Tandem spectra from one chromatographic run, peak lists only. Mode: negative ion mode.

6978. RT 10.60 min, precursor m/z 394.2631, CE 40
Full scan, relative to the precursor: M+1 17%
55.016: 13, 59.013: 48, 61.987: 100, 301.790: 22, 312.172: 35, 330.118: 14

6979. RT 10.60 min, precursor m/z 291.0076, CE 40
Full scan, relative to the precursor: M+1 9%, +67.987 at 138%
59.013: 100, 61.987: 42, 79.956: 20, 83.043: 10, 87.030: 10, 92.950: 12, 127.000: 97, 141.016: 50

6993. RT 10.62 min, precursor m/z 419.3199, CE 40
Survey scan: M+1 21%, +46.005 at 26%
59.013: 100, 61.987: 21, 255.233: 39, 269.221: 20, 301.789: 46, 337.237: 28, 351.861: 22

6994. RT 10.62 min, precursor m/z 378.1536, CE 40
53.005: 11, 53.916: 9, 60.061: 10, 61.987: 100, 88.981: 12, 96.959: 17, 190.853: 15, 193.159: 15, 220.147: 48, 221.155: 42, 236.105: 41, 293.177: 24, 301.783: 19, 324.051: 14, 378.154: 63

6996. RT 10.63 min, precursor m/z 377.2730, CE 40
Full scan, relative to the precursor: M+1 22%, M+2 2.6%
95.515: 48, 107.461: 61, 249.774: 53, 301.803: 100

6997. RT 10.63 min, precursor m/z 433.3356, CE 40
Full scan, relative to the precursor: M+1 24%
59.013: 100, 61.987: 9, 92.105: 8, 101.908: 9, 129.825: 9, 168.842: 8, 283.265: 13, 295.243: 10, 301.790: 50, 302.319: 8, 411.478: 9

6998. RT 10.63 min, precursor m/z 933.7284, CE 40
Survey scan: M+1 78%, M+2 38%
103.907: 9, 112.137: 8, 215.029: 9, 301.785: 14, 528.854: 9, 700.091: 9, 721.701: 10, 741.607: 100, 873.704: 30

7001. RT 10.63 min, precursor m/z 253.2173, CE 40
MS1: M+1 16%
167.182: 1, 253.217: 100

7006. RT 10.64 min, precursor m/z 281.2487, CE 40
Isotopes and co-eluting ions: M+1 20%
70.310: 1, 281.248: 100

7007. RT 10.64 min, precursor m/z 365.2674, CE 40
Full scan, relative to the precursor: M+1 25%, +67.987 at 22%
59.013: 23, 249.019: 9, 283.264: 100, 297.154: 19, 301.788: 18, 365.267: 26

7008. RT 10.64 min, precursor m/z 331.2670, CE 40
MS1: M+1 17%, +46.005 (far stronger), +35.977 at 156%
60.974: 4, 76.969: 4, 111.024: 4, 295.247: 17, 308.804: 4, 313.256: 16, 331.267: 100

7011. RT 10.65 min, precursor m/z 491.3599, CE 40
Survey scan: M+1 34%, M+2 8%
51.028: 60, 75.906: 55, 301.773: 100, 352.077: 54

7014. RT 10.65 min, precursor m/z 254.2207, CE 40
59.920: 6, 75.909: 7, 186.113: 9, 208.097: 12, 254.221: 100

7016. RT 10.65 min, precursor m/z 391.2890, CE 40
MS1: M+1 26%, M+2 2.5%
59.013: 100, 301.768: 1, 301.809: 3, 331.266: 2

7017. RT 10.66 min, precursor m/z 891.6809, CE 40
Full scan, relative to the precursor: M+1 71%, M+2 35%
133.039: 18, 137.926: 18, 301.808: 22, 307.867: 19, 445.968: 20, 699.564: 100, 741.608: 69, 831.655: 60

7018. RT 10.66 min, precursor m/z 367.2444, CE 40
54.547: 48, 66.552: 42, 70.616: 46, 93.779: 50, 121.312: 55, 125.284: 43, 283.260: 60, 301.798: 100, 305.541: 48

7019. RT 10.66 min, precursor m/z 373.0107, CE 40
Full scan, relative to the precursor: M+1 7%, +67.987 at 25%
59.013: 100, 73.020: 17, 127.000: 92, 141.016: 61, 301.786: 24, 331.267: 19, 361.907: 24

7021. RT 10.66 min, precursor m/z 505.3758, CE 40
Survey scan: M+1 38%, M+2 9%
59.013: 100, 290.191: 2, 301.776: 3, 301.808: 2, 331.266: 2, 445.354: 9

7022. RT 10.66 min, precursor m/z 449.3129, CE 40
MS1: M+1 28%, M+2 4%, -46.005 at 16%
52.486: 32, 54.251: 22, 56.547: 24, 63.571: 23, 80.256: 25, 96.108: 32, 96.140: 26, 131.563: 25, 301.775: 100, 343.444: 30, 406.042: 31

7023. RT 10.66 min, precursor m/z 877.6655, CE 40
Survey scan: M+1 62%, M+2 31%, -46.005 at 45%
62.898: 40, 81.900: 47, 181.800: 40, 301.775: 56, 301.807: 63, 358.083: 44, 540.975: 45, 699.561: 100, 741.613: 93, 831.662: 58

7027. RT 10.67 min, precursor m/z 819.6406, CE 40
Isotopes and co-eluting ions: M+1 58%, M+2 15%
75.038: 16, 301.777: 16, 301.813: 16, 407.335: 13, 627.518: 100, 759.619: 37

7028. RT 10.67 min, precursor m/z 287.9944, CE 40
59.013: 100, 61.987: 9, 227.973: 8

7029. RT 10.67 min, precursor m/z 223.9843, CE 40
61.987: 19, 78.030: 3, 96.959: 51, 122.034: 3, 139.006: 100

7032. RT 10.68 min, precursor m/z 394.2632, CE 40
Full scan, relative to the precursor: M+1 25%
59.013: 48, 61.987: 100, 86.999: 14, 99.127: 16, 99.881: 14, 110.018: 18, 289.834: 13, 301.803: 21, 309.173: 30, 312.173: 35

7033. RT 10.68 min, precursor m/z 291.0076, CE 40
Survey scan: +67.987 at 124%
59.013: 98, 61.987: 22, 79.956: 25, 127.000: 100, 141.016: 41, 209.079: 12

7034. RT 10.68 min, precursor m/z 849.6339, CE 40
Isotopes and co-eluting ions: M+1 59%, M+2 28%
59.013: 63, 61.987: 45, 100.066: 44, 259.965: 51, 301.789: 64, 699.558: 100, 827.233: 56

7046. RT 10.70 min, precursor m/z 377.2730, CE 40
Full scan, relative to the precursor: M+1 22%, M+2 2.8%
68.015: 40, 70.991: 38, 73.039: 39, 301.792: 100

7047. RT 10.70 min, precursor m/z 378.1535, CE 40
52.976: 6, 61.987: 100, 71.013: 7, 192.113: 9, 193.160: 13, 220.146: 39, 221.154: 53, 232.985: 6, 236.105: 41, 293.177: 16, 301.794: 18, 360.146: 9, 378.154: 56

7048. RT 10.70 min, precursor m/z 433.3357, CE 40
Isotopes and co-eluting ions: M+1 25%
59.013: 100, 86.091: 6, 105.894: 6, 131.023: 6, 301.787: 9

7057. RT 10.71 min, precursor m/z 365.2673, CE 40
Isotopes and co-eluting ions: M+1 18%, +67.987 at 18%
59.013: 23, 216.139: 5, 283.264: 100, 297.154: 10, 301.772: 7, 301.805: 9, 365.269: 29

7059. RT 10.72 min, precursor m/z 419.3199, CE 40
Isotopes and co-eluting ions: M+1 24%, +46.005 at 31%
58.010: 15, 59.013: 100, 177.941: 19, 195.198: 16, 255.233: 33, 337.337: 19, 374.718: 26

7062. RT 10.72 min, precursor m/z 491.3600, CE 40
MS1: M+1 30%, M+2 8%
53.150: 52, 62.178: 47, 93.209: 51, 109.463: 65, 192.276: 60, 194.279: 60, 301.795: 100

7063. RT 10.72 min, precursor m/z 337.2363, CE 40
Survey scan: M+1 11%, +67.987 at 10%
59.013: 15, 71.883: 5, 80.103: 4, 96.959: 8, 147.176: 5, 194.219: 4, 255.233: 100, 301.783: 6

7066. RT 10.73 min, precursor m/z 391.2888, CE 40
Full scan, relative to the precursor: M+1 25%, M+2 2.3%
59.013: 100, 301.788: 2, 331.269: 3

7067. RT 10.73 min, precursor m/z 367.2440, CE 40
53.913: 25, 59.013: 46, 61.987: 55, 134.976: 28, 167.092: 25, 202.987: 43, 301.774: 100, 301.817: 63

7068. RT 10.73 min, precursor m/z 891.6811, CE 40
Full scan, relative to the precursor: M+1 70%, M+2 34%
119.939: 18, 141.927: 20, 191.246: 19, 301.791: 42, 471.861: 24, 699.558: 100, 722.351: 24, 741.605: 59, 831.657: 89

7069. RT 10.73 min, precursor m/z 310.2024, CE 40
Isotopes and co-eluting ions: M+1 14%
56.924: 6, 96.959: 7, 98.024: 100, 139.936: 6, 141.940: 6, 248.202: 13, 266.213: 17, 301.781: 8

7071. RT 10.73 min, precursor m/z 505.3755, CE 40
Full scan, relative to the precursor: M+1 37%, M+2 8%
52.902: 1, 59.013: 100, 89.890: 1, 190.232: 2, 218.101: 2, 301.791: 3, 307.306: 1, 445.353: 6

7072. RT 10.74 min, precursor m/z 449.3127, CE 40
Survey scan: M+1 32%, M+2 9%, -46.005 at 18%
72.922: 41, 122.967: 41, 268.267: 44, 301.792: 100, 418.139: 48

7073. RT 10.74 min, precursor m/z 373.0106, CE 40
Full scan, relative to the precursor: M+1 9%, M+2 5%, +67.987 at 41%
59.013: 85, 127.000: 100, 132.105: 10, 141.016: 80, 301.790: 25, 331.271: 11

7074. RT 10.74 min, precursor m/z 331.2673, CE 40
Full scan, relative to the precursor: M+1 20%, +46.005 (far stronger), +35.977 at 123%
60.974: 7, 76.969: 7, 112.984: 8, 218.999: 4, 255.050: 4, 295.246: 14, 301.773: 4, 301.808: 5, 313.258: 20, 331.267: 100

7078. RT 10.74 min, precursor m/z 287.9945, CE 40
59.013: 100, 61.987: 4, 68.989: 4, 73.938: 5, 158.939: 4, 163.948: 4, 203.972: 6, 227.973: 9

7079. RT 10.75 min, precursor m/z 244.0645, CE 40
59.013: 100, 61.987: 8, 68.941: 3, 115.920: 13, 146.010: 3, 158.975: 4, 184.042: 25, 218.259: 4, 231.107: 3

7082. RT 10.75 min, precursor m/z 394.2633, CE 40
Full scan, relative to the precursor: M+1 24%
59.013: 68, 61.987: 100, 193.195: 18, 298.836: 20, 301.767: 31, 301.809: 63, 312.172: 22, 326.188: 21

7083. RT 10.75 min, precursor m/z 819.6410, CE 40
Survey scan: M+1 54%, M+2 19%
58.368: 18, 95.284: 19, 157.681: 19, 165.739: 22, 471.119: 20, 627.525: 100, 759.621: 54

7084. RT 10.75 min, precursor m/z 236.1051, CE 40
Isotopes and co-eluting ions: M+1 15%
59.013: 12, 61.987: 9, 79.956: 9, 165.090: 8, 177.091: 40, 192.114: 32, 236.105: 100

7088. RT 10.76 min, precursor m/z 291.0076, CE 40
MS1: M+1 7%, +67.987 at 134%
59.013: 98, 61.987: 11, 72.992: 6, 79.956: 14, 127.000: 100, 141.016: 43, 194.809: 6, 209.079: 7

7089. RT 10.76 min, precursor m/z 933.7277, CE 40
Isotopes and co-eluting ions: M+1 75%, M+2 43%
254.265: 14, 301.772: 22, 345.362: 14, 547.050: 13, 741.607: 100, 873.704: 19

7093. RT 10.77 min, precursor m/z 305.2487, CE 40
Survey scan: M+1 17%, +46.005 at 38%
59.013: 75, 72.992: 6, 79.956: 13, 103.911: 4, 111.019: 4, 141.016: 41, 305.249: 100

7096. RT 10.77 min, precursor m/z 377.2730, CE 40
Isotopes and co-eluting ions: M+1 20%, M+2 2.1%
94.952: 88, 173.038: 94, 340.180: 100, 370.384: 87

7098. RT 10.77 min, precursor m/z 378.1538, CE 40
61.987: 100, 69.033: 5, 122.868: 5, 136.089: 7, 143.971: 6, 192.115: 6, 193.159: 16, 220.146: 34, 221.154: 52, 236.105: 46, 293.176: 23, 301.782: 14, 305.125: 7, 360.143: 10, 378.153: 65

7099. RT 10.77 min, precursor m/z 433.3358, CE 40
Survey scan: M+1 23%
59.013: 100, 85.061: 6, 85.938: 6, 118.971: 6, 189.888: 5, 280.281: 7, 301.794: 11, 360.289: 6, 360.984: 8

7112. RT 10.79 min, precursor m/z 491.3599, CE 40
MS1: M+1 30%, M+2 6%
55.047: 52, 154.849: 42, 280.996: 44, 299.163: 41, 299.203: 42, 301.796: 100, 325.795: 49, 361.659: 52, 378.685: 44, 407.008: 45

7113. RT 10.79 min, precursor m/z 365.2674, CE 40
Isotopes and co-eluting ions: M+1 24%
59.013: 19, 283.264: 100, 301.797: 11

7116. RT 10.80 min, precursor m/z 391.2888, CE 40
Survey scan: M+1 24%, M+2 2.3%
59.013: 100, 301.792: 5, 331.268: 1

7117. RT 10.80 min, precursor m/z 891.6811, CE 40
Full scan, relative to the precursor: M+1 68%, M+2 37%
82.918: 17, 147.085: 15, 213.114: 18, 301.777: 29, 301.810: 26, 657.902: 21, 699.557: 100, 741.608: 60, 831.660: 86

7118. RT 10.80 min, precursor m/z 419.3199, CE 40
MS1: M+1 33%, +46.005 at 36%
59.013: 100, 60.942: 16, 217.117: 17, 301.805: 27

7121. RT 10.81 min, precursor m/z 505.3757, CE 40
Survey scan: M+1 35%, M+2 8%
53.032: 1, 59.013: 100, 80.057: 1, 222.760: 1, 301.768: 2, 301.803: 3, 313.724: 1, 331.267: 2, 360.259: 1, 378.279: 2, 445.355: 8

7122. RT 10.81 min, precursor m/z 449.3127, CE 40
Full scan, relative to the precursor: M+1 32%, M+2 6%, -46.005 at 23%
217.002: 68, 301.778: 100, 301.812: 53, 387.800: 44

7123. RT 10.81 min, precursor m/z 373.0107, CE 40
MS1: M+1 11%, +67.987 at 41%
51.080: 11, 59.013: 100, 60.974: 13, 69.981: 10, 106.863: 12, 127.000: 98, 141.015: 76, 171.146: 13, 238.160: 13, 301.806: 17, 331.270: 16

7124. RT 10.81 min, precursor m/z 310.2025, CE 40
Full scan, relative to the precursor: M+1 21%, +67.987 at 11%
61.987: 5, 70.028: 5, 96.959: 8, 98.024: 100, 221.011: 5, 248.201: 11, 251.190: 6, 266.213: 14

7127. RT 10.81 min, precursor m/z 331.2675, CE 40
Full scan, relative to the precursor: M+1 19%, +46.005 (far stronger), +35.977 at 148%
59.992: 3, 76.969: 7, 295.247: 13, 301.797: 8, 313.260: 20, 331.268: 100

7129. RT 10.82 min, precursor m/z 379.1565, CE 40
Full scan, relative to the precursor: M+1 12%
61.987: 100, 183.011: 39, 222.157: 59, 237.110: 33, 249.888: 27, 283.263: 46, 297.153: 66, 301.790: 52, 311.168: 90, 367.810: 28, 379.160: 68

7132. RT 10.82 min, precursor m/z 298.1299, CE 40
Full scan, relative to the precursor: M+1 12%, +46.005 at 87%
60.974: 33, 61.987: 7, 159.883: 6, 164.016: 8, 166.032: 18, 183.012: 8, 184.043: 100, 229.079: 5, 233.733: 5

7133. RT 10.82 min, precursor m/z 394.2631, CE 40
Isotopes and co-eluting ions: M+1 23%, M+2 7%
54.920: 15, 59.013: 54, 61.987: 95, 86.026: 21, 227.115: 19, 301.797: 100, 312.171: 25

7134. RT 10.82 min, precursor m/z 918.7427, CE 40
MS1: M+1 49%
92.904: 63, 103.022: 60, 301.799: 100, 380.838: 66, 426.265: 62

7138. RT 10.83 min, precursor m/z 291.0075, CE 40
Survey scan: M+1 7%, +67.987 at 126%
59.013: 100, 61.987: 20, 79.956: 12, 127.000: 88, 141.016: 44

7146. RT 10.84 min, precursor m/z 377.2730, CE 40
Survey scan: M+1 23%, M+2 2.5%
51.618: 54, 75.829: 60, 83.551: 61, 101.197: 58, 145.346: 57, 160.596: 69, 177.393: 62, 244.752: 58, 251.033: 62, 301.781: 100

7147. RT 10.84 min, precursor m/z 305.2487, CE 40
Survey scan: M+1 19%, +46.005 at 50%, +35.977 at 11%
59.013: 59, 79.956: 11, 141.016: 37, 226.007: 5, 261.257: 5, 301.787: 7, 305.249: 100

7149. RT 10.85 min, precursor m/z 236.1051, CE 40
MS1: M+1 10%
59.013: 18, 100.886: 8, 154.818: 8, 177.091: 43, 192.114: 38, 236.105: 100

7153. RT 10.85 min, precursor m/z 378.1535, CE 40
61.987: 100, 193.160: 11, 217.146: 8, 220.147: 27, 221.155: 59, 236.105: 43, 249.186: 7, 279.861: 7, 293.176: 22, 301.790: 19, 360.143: 10, 378.154: 63

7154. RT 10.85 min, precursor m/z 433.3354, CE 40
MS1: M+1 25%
50.991: 6, 59.012: 100, 67.057: 6, 261.287: 6, 266.159: 6, 286.892: 6, 301.801: 6

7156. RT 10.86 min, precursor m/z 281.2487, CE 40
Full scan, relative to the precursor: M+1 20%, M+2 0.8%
70.310: 1, 281.248: 100

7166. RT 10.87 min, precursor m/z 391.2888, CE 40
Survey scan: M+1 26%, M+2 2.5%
59.013: 100, 301.787: 3, 331.269: 2

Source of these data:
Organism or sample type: Homo sapiens; Rickettsia parkeri
Instrument: Thermo Q Exactive HF hybrid Orbitrap
Sample: material: A549 cells; treatment: Rickettsia parkeri infection; time: 4 days; strain: A549
Data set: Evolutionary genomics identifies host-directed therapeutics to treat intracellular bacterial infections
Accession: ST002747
